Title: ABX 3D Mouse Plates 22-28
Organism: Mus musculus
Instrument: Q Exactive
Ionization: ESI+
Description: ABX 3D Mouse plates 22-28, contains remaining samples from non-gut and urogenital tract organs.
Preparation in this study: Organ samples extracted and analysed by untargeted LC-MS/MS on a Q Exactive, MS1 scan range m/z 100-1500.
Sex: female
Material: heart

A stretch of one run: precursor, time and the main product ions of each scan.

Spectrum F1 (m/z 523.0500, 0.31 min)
148.004:100.0
148.060:13.8
273.019:13.3
147.077:9.3
291.017:8.1
398.022:4.6
147.112:4.6

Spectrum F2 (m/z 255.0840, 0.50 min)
255.084:100.0
223.058:10.8
120.081:10.1
128.071:9.9
84.960:6.6
232.929:6.3
237.075:6.2
84.044:5.9
156.077:5.8
238.072:5.5
92.111:4.9
228.087:4.8
80.935:4.7
132.127:4.7

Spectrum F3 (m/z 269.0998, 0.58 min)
269.100:100.0
136.062:33.6
137.046:11.5
126.150:6.4
50.075:4.7

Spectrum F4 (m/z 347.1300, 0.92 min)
139.084:100.0
102.091:38.1
196.095:18.5
198.894:8.3
156.017:7.4
130.847:7.0

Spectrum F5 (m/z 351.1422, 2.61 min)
351.142:100.0
104.107:11.2
333.131:8.4
70.066:8.3
90.977:8.3
184.072:7.2
102.091:6.7
110.071:6.2
123.117:6.2
141.041:6.0

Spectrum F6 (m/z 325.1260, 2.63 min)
325.125:100.0
307.115:13.8
138.023:9.1
308.062:7.8
84.081:6.9
69.909:6.2

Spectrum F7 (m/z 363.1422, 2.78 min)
363.139:100.0
70.066:10.4
84.081:9.9
319.153:8.3
86.096:7.1
104.120:6.8
353.759:6.8
79.909:6.0
57.034:5.1
63.004:5.0

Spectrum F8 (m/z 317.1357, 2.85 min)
317.135:100.0
99.080:32.2
218.048:7.8
231.760:5.9
119.896:5.5
134.886:5.3

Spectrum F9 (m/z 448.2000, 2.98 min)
448.202:100.0
86.096:15.8
70.065:13.4
361.370:9.4
84.081:7.9

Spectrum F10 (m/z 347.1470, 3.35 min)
347.147:100.0
136.062:9.4
86.097:1.9
178.857:1.2
65.925:1.0

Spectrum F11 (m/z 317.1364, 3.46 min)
317.136:100.0
111.009:8.3
143.962:7.5
116.944:7.4
93.125:7.2
52.068:6.8
106.995:6.7

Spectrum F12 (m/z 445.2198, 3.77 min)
384.853:100.0
365.206:95.5
86.962:80.1

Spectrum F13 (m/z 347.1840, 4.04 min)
347.183:100.0
329.174:17.0
136.062:15.5
247.246:7.5
107.049:6.8
54.045:5.0

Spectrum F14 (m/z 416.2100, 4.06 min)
416.213:100.0
385.165:12.7
57.913:7.2
410.382:6.8
162.840:6.5
126.095:6.2
51.919:5.3
51.916:5.2

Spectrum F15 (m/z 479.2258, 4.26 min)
479.224:100.0
279.120:21.1
351.142:12.0
335.145:3.7
476.660:2.9
145.973:2.6
445.357:2.6
248.192:2.6
161.954:2.5
222.251:2.4
204.126:2.3
57.013:2.3
100.117:2.2
90.032:2.2

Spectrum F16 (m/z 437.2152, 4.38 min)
437.211:100.0
391.180:12.9
184.072:9.1
419.208:7.9
251.058:7.6
133.064:6.4
409.185:5.9
208.856:5.5
52.035:4.5

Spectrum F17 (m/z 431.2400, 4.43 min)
431.243:100.0
317.173:11.7
57.034:8.6
141.836:7.2

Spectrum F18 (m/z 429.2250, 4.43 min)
429.230:100.0
146.989:3.3
133.955:2.9
54.015:2.8

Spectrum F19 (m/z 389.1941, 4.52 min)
389.193:100.0
109.065:11.8
95.086:10.9
107.085:8.4
131.085:7.8
105.070:7.8
107.049:7.6
79.054:7.4
117.070:7.2
93.070:6.9
169.100:6.7
67.055:6.6
371.183:6.3
91.054:6.3

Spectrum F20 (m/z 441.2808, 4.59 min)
441.283:100.0
404.851:1.4
170.881:1.3
110.116:1.1
273.980:1.1
76.877:1.1

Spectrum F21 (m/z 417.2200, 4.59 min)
81.070:100.0
107.086:98.5
57.034:91.2
135.949:88.9
200.882:86.0
234.233:81.3
123.003:77.7
67.887:68.7

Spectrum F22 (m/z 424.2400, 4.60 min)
424.240:100.0
242.772:9.9
203.923:9.7
185.098:9.2
404.431:9.1

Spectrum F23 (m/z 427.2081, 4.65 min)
427.208:100.0
136.062:1.9
284.059:1.6

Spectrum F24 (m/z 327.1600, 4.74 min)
327.157:100.0
184.073:12.7
104.107:7.3
189.928:6.0
185.156:5.8
204.143:5.4
94.064:5.3

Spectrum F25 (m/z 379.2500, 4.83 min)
379.249:100.0
239.127:8.7
137.193:7.7
217.395:6.6
103.350:6.2
153.310:6.0
183.386:5.9
191.732:5.6
73.591:5.5
70.698:5.1
91.185:5.1

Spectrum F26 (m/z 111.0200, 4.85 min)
88.004:100.0
87.004:54.3
97.010:32.8
70.942:32.5
89.002:23.8
77.999:15.1
98.007:9.0
88.952:8.6
70.958:5.5
55.055:4.9
78.999:4.7
83.049:4.1
56.965:3.9
96.009:3.9

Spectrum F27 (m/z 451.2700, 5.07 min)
451.268:100.0
184.073:7.5
285.131:6.6
372.905:4.3
73.951:3.5
67.020:3.0

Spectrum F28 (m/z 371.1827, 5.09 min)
371.182:100.0
81.070:6.1
79.054:5.7
67.055:5.7
105.070:5.4
357.200:5.0
109.101:5.0
133.101:4.6
91.054:4.5
55.055:4.2
95.049:4.1
184.072:3.5
227.233:3.5
71.086:3.4

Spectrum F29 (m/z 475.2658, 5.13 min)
475.268:100.0
169.048:4.0
184.074:4.0
285.245:3.1
374.194:3.1
70.094:2.5

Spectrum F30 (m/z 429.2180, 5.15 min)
429.224:100.0
243.090:63.5
257.106:41.6
265.111:41.2
283.122:34.8
261.100:20.8
365.200:16.6
275.115:15.2
229.075:8.8
351.185:8.0
269.106:6.9
251.096:6.1
211.064:6.0
383.211:5.9
